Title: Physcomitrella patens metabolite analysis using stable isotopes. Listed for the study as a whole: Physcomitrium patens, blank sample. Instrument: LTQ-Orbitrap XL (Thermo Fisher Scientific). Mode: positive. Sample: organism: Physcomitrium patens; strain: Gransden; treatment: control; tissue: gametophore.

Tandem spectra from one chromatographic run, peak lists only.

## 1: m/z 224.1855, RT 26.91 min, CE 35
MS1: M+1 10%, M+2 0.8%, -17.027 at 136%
183.010	4
207.060	100
208.152	8

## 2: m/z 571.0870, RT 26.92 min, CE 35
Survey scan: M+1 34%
265.106	2
271.067	78
272.098	2
287.062	4
289.076	17
309.067	4
393.183	2
405.065	100
406.239	4
419.123	13
507.133	2
509.058	5
511.177	3
525.188	6
529.220	3
535.115	17
543.277	2
553.065	34
554.150	3

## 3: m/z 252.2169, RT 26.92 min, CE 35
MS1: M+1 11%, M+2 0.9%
207.066	100
211.012	5
234.242	3

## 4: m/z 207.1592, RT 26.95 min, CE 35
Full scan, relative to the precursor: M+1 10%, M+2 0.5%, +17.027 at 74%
133.140	50
145.082	31
151.079	100

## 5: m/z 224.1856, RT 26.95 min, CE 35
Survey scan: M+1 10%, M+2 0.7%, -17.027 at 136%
183.037	7
207.088	100
208.051	13

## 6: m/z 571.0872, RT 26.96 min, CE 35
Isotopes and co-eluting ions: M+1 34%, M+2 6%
265.164	3
271.052	78
272.057	2
287.220	4
288.965	17
309.109	3
393.107	3
401.098	2
405.052	100
406.203	4
417.186	2
419.055	17
445.138	3
509.206	4
511.254	3
525.174	6
529.050	3
535.072	19
553.134	34
554.210	4
561.435	3

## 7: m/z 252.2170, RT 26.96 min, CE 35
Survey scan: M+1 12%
207.138	100
211.092	5
234.143	7
235.141	2

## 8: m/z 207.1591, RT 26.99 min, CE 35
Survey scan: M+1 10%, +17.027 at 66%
101.092	3
133.172	53
145.100	33
151.078	100

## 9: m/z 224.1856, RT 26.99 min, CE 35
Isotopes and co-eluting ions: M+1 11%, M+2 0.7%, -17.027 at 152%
183.021	9
207.059	100
208.072	14

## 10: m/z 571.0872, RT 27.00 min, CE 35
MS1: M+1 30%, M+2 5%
265.217	2
271.076	78
272.159	2
287.156	3
289.026	17
309.134	3
393.229	4
401.050	2
405.108	100
406.093	5
419.096	28
420.206	2
445.231	3
507.151	2
509.124	5
511.141	5
525.090	7
529.179	3
535.122	19
536.197	2
543.146	2
553.088	38
554.052	5
561.524	4

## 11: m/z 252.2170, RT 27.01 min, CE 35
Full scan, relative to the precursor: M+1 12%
207.189	100
211.037	7
228.844	3
234.128	9
235.131	4
235.938	3

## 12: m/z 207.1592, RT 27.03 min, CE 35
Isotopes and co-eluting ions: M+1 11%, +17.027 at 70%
89.115	32
101.112	3
133.097	55
145.071	34
151.101	100
189.171	2
